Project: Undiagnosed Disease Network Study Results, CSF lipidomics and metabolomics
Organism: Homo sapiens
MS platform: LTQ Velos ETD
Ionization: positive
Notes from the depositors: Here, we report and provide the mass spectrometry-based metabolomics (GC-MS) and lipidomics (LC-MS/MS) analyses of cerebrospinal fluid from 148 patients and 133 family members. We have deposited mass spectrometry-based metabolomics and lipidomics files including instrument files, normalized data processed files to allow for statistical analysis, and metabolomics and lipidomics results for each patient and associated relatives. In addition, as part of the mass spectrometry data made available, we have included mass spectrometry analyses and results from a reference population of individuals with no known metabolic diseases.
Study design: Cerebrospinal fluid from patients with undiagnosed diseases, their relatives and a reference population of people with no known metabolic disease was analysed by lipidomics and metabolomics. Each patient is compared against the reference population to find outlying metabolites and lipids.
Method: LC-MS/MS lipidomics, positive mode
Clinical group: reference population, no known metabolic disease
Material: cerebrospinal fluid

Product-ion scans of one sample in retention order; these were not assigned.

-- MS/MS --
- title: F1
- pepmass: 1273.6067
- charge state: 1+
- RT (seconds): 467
mass,intensity
872.228,4
767.169,5
693.295,4
637.307,24
588.711,4
581.246,100
525.187,13
469.098,5
369.090,5
337.019,5
317.081,4
273.902,5
135.991,4
107.035,4

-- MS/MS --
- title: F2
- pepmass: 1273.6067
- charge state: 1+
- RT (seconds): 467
mass,intensity
637.347,100
581.274,36
525.205,11
469.112,2

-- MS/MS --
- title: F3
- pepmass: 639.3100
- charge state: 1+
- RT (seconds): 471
mass,intensity
639.315,16
583.251,100
582.249,23
527.188,30
526.185,14
525.182,2
471.125,2
470.122,2
395.093,7
394.091,8
393.089,5
339.030,2
338.028,3
337.025,3

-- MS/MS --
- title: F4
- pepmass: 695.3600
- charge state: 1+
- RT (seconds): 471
mass,intensity
690.700,6
686.845,100
677.444,6
656.803,8
654.389,5
639.276,7
638.268,6
631.372,32
519.508,6
515.451,6
443.161,12
381.352,6
379.105,9
183.851,5

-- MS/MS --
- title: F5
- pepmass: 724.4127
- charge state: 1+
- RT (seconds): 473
mass,intensity
707.577,34
706.531,100
705.178,28
702.415,62
689.517,29
677.521,23
675.636,21
668.471,21
659.475,42
638.321,41
637.329,97
453.240,19
437.306,22
208.172,20

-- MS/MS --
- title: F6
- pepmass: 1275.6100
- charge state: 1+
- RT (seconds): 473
mass,intensity
639.385,58
638.398,100
637.400,53
583.316,20
582.333,31
581.321,25
527.312,4
526.223,11
525.216,9
469.247,2
393.147,1

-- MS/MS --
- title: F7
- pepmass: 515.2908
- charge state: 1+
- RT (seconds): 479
mass,intensity
497.287,12
451.293,17
262.998,100
244.976,21
199.043,17

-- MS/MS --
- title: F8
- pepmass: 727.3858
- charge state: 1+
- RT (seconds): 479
mass,intensity
727.386,5
671.347,2
670.339,28
669.335,100
614.277,16
613.272,79
558.213,4
557.209,20
370.188,6
369.185,35
313.121,7
283.110,2
245.097,2
181.028,2

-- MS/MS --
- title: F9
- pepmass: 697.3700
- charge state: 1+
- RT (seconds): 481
mass,intensity
689.627,11
688.945,49
679.525,19
678.795,6
659.208,6
658.358,6
639.270,5
638.329,15
637.316,100
626.041,93
623.498,5
612.221,4
567.381,4
562.914,5

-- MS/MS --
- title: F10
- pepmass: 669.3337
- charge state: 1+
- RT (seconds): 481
mass,intensity
669.336,49
613.272,99
557.209,54
501.147,4
383.200,3
369.185,100
353.190,3
339.174,3
313.122,29
283.111,11
245.095,7
227.048,2
189.032,3
181.027,16

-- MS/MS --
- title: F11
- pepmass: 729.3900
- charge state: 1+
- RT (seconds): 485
mass,intensity
671.341,47
670.338,100
669.328,20
615.278,38
614.276,97
613.272,35
559.211,8
558.211,23
557.205,12
370.188,41
369.184,37
262.841,5
181.026,7
124.122,5

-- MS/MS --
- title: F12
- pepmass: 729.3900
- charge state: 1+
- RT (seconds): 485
mass,intensity
671.353,15
670.412,100
669.442,19

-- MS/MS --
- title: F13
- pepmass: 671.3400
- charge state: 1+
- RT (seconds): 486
mass,intensity
671.341,33
615.278,57
614.276,100
613.271,11
559.215,24
558.213,53
557.209,15
371.190,23
370.188,82
369.185,61
314.125,22
313.122,24
283.111,9
181.027,21

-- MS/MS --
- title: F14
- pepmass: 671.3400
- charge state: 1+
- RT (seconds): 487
mass,intensity
671.344,6
615.217,38
614.398,100
613.700,22
559.254,2
558.255,5
557.270,1
371.213,1
370.224,6
369.249,4

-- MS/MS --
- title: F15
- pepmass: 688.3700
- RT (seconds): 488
mass,intensity
672.350,1
671.439,100
670.415,8
653.572,3
649.761,3
648.721,2
645.645,3
629.680,3
627.968,2
611.482,3
503.401,2
469.288,2
388.302,1
184.076,2

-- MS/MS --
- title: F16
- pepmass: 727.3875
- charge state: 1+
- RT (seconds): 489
mass,intensity
669.334,100
613.270,69
557.203,25
439.025,6
372.817,5
369.184,34
338.767,4
324.076,5
313.126,7
265.130,4
183.103,6
139.009,5
97.989,6

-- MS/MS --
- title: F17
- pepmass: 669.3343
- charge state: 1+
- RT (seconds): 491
mass,intensity
669.335,48
613.272,100
557.209,53
501.147,4
383.200,3
369.184,98
353.189,3
339.174,3
313.121,28
283.111,11
245.095,7
227.048,3
189.032,3
181.027,16

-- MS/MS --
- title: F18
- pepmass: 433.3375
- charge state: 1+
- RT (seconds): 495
mass,intensity
373.317,23
372.311,6
223.139,64
206.112,96
205.106,100
204.100,6
192.096,4
191.113,8
190.106,4
164.101,4
163.117,65
163.096,4
162.111,19
133.109,6

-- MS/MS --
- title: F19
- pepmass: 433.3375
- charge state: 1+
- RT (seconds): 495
mass,intensity
415.369,18
414.404,11
401.324,62
400.368,22
373.326,15
372.348,5
223.159,100
206.134,11
205.137,14
204.173,2
166.101,2
163.200,2
133.117,2

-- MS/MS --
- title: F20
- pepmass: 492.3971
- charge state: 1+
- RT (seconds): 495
mass,intensity
433.274,100
373.219,14
336.823,11
291.140,11
167.858,10
163.015,23
141.116,10
122.020,10
91.948,10

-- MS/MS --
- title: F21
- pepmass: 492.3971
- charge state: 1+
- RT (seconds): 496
mass,intensity
483.007,24
475.335,89
474.404,89
473.412,60
457.129,38
456.255,23
447.400,75
434.377,61
433.268,100
432.311,51
431.258,22
429.338,28
415.330,17
362.207,20

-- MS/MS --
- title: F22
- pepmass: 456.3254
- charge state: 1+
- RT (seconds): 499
mass,intensity
439.266,100
438.368,79
421.389,26
420.372,17
396.249,27
146.155,22

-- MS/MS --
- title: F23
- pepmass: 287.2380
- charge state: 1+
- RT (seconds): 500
mass,intensity
269.172,100
259.267,11
245.226,9
243.231,12
231.254,10
229.162,13
227.184,9
217.206,5
215.125,4
213.107,6
187.173,4
177.128,4
173.195,3
163.205,6

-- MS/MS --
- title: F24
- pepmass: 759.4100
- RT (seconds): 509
mass,intensity
701.360,44
645.286,1
580.195,1
567.779,1
401.211,100
371.200,5
301.158,4
284.268,30
283.264,82
245.095,9
241.063,4
184.074,3
177.113,2
133.087,10

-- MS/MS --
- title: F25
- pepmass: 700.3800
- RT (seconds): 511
mass,intensity
691.664,2
683.337,42
682.313,12
668.427,4
645.261,5
644.183,7
642.141,2
641.217,2
639.997,2
615.369,2
585.450,2
401.159,100
371.036,2
245.108,3

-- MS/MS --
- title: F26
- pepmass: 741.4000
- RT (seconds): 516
mass,intensity
723.264,25
698.270,10
683.350,100
627.288,37
523.341,13
522.338,66
521.339,31
369.186,13
309.280,12
304.171,13
303.168,16
220.178,32
219.175,64
170.057,19

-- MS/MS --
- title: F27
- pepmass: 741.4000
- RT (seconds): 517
mass,intensity
724.358,8
723.508,13
722.710,6
698.516,3
683.397,100
681.339,8
659.335,3
611.432,3
523.466,6
522.383,20
521.504,10
303.190,3
220.153,3
219.244,6

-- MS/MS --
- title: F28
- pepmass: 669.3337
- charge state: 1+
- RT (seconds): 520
mass,intensity
669.336,42
613.272,94
557.209,56
501.147,4
383.200,3
369.185,100
353.189,3
339.174,3
313.122,32
283.111,12
245.095,8
227.048,3
189.032,3
181.027,17

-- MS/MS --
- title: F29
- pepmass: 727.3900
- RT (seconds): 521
mass,intensity
718.678,6
710.309,7
709.286,19
701.745,7
692.555,6
671.555,6
669.453,100
667.427,12
595.462,10
579.365,7
528.088,5
471.285,8
337.214,6
267.199,7

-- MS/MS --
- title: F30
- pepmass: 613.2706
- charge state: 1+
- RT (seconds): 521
mass,intensity
613.272,27
557.209,70
501.147,8
369.185,26
327.138,3
313.122,100
297.127,3
283.111,13
257.059,3
245.095,9
239.048,2
227.048,6
189.032,5
181.027,8

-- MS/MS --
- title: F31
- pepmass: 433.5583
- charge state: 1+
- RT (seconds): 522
mass,intensity
134.087,1
133.084,100
114.067,4
91.061,1

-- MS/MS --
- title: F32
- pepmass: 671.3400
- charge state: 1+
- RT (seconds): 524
mass,intensity
671.341,26
615.278,45
614.276,100
613.271,13
559.215,22
558.213,52
557.209,15
371.190,20
370.188,79
369.185,58
314.125,20
313.122,22
283.111,10
181.027,21

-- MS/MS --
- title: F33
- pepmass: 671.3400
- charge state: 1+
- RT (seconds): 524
mass,intensity
671.340,6
653.414,1
615.251,29
614.415,100
613.713,24
559.258,2
558.250,5
557.268,2
370.221,5
369.212,4

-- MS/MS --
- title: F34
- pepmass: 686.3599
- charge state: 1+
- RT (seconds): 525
mass,intensity
669.492,100
668.497,39
667.838,18
656.579,9
651.523,11
641.425,20
630.387,11
628.470,16
626.551,12
612.161,7
609.462,13
459.317,9
431.247,7
383.051,10

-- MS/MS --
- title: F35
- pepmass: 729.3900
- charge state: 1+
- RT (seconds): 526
mass,intensity
711.650,8
710.835,4
687.766,2
672.277,1
671.418,100
670.434,42
669.428,48
665.517,1
644.157,3
615.275,2
614.214,7
613.334,6
413.198,1
267.146,2

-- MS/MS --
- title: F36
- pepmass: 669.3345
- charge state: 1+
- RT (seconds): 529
mass,intensity
669.335,42
613.272,92
557.209,55
501.147,4
383.201,3
369.184,100
353.190,3
339.174,3
313.121,31
283.111,13
245.095,8
227.048,3
189.032,3
181.027,18

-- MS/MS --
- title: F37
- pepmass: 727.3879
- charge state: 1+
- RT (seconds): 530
mass,intensity
710.440,26
702.317,25
671.358,15
669.565,100
667.321,13
652.870,21
636.131,15
599.950,36
383.393,16
326.215,14
313.262,22
275.171,17
243.184,13
184.037,12

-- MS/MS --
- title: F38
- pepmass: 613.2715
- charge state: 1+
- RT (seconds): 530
mass,intensity
613.272,37
557.209,82
501.146,8
369.185,28
327.137,3
313.121,100
297.126,3
283.111,13
257.058,2
245.095,8
227.048,5
189.032,4
181.027,7
175.017,2

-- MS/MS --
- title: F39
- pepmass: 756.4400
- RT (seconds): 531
mass,intensity
739.519,24
738.529,25
737.528,13
721.514,14
713.437,16
698.445,34
697.528,20
696.400,15
674.994,11
671.230,40
669.448,100
668.657,11
655.379,11
499.445,12

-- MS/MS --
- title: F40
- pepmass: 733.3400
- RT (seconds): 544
mass,intensity
725.382,20
716.588,60
715.484,100
714.450,16
697.554,17
689.188,19
675.403,36
674.537,19
673.498,49
672.709,25
645.306,13
635.643,27
603.378,21
547.340,18

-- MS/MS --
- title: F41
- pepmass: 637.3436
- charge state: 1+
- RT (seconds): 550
mass,intensity
637.346,100
581.288,90
581.216,13
525.227,22
525.160,7
469.158,2
393.089,5
353.190,99
337.026,2
297.127,12
241.064,7
239.085,2
229.100,3
165.032,14

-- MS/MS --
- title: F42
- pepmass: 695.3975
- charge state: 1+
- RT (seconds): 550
mass,intensity
695.395,13
637.345,100
587.846,1
581.282,35
525.219,3
466.199,1
465.524,2
462.483,1
353.190,19
320.356,1
281.091,2
187.094,1
134.107,1

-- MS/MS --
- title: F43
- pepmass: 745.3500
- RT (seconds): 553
mass,intensity
728.574,69
727.616,57
727.013,26
709.677,13
702.565,100
701.534,56
689.394,15
687.368,23
686.481,24
685.409,38
656.901,16
615.391,25
559.340,16
490.567,14

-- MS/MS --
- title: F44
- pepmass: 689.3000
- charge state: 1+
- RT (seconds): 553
mass,intensity
689.300,20
633.236,100
632.242,26
577.173,87
576.179,24
521.110,17
389.148,69
388.154,19
387.151,13
333.085,28
332.091,7
331.088,7
200.990,22
198.993,10

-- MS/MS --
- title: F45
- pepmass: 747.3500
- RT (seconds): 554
mass,intensity
739.096,15
730.500,100
729.603,54
728.404,9
703.181,7
696.654,7
695.716,12
689.450,11
688.386,26
687.368,54
670.449,7
631.272,8
617.608,10
547.473,12

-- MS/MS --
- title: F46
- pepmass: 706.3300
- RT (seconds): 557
mass,intensity
697.133,2
690.033,5
689.267,100
687.703,3
686.688,3
671.540,4
663.680,3
648.385,3
646.368,4
636.018,2
633.164,3
618.598,3
577.338,8
576.359,5

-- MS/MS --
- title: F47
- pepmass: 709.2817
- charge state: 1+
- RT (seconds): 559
mass,intensity
709.282,100
659.291,1
651.323,21
463.167,1

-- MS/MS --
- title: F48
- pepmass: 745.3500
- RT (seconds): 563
mass,intensity
728.643,37
727.709,100
726.925,26
709.507,10
707.188,7
701.680,10
687.542,12
686.798,21
685.480,32
663.675,9
660.533,8
659.276,7
615.503,8
511.396,6

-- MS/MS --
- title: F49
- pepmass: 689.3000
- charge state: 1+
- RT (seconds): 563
mass,intensity
689.300,20
633.236,100
632.241,23
577.173,86
576.179,20
521.110,17
389.148,70
388.154,18
387.151,14
333.085,29
332.091,6
331.088,6
200.990,23
198.993,9

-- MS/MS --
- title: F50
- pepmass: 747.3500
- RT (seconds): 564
mass,intensity
739.448,45
730.417,100
729.466,75
728.459,16
703.632,15
689.553,11
688.397,16
687.370,23
686.570,18
673.446,11
661.651,11
612.969,14
547.936,8
413.277,9

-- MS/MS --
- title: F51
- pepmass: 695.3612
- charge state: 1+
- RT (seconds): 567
mass,intensity
677.419,1
637.307,100
581.240,3
525.181,4
457.192,7
393.089,3
383.160,1
309.279,4
191.144,2
186.079,2
185.078,11
184.074,77
133.087,2
125.000,2

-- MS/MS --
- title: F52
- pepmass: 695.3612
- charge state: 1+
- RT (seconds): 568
mass,intensity
678.415,23
677.580,43
659.469,13
656.907,12
651.543,9
639.349,8
637.349,24
635.519,28
621.498,8
619.413,8
597.258,8
365.080,8
185.072,9
184.056,100

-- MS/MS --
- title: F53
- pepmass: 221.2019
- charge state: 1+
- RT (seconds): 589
mass,intensity
204.177,11
203.168,100
193.202,23
177.209,7
175.188,32
163.144,16
161.174,17
151.114,5
137.168,9
135.116,3
133.073,5
125.102,11
109.115,12
97.112,4

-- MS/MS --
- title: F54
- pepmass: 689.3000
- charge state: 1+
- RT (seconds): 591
mass,intensity
689.300,24
633.236,100
632.242,30
577.173,73
576.179,23
575.176,6
521.110,14
389.148,56
388.154,16
387.151,13
333.085,19
331.087,5
200.990,15
198.993,8

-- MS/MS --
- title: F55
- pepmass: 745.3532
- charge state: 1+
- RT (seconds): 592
mass,intensity
729.612,1
727.881,1
689.303,1
688.337,65
687.359,100

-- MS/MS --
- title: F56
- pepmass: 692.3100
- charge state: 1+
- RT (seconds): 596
mass,intensity
675.213,100
673.924,4
636.233,15
635.239,37
634.260,8
579.198,2
423.007,34

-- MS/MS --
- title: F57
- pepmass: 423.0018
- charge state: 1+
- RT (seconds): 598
mass,intensity
406.207,12
405.397,100
404.293,11
394.085,6
393.051,88
387.150,10
377.259,7
367.297,22
365.282,10
358.715,29
335.212,6
261.101,25
163.062,17
123.148,7

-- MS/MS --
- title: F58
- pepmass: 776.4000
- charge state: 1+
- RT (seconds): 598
mass,intensity
759.663,11
758.662,13
746.462,4
732.605,3
716.319,9
691.394,6
690.437,5
689.296,100
688.408,4
687.442,11
636.904,5
523.910,7
503.189,4
460.999,19

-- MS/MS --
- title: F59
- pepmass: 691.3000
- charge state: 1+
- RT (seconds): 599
mass,intensity
635.241,100
634.239,87
633.236,10
579.179,62
578.176,72
577.173,17
523.115,10
522.113,12
391.154,23
390.151,59
389.148,38
334.088,18
333.084,16
200.990,24

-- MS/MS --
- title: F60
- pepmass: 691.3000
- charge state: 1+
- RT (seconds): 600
mass,intensity
635.243,64
634.353,100
633.541,20
579.207,3
578.210,5
577.179,1
390.158,2
389.174,2
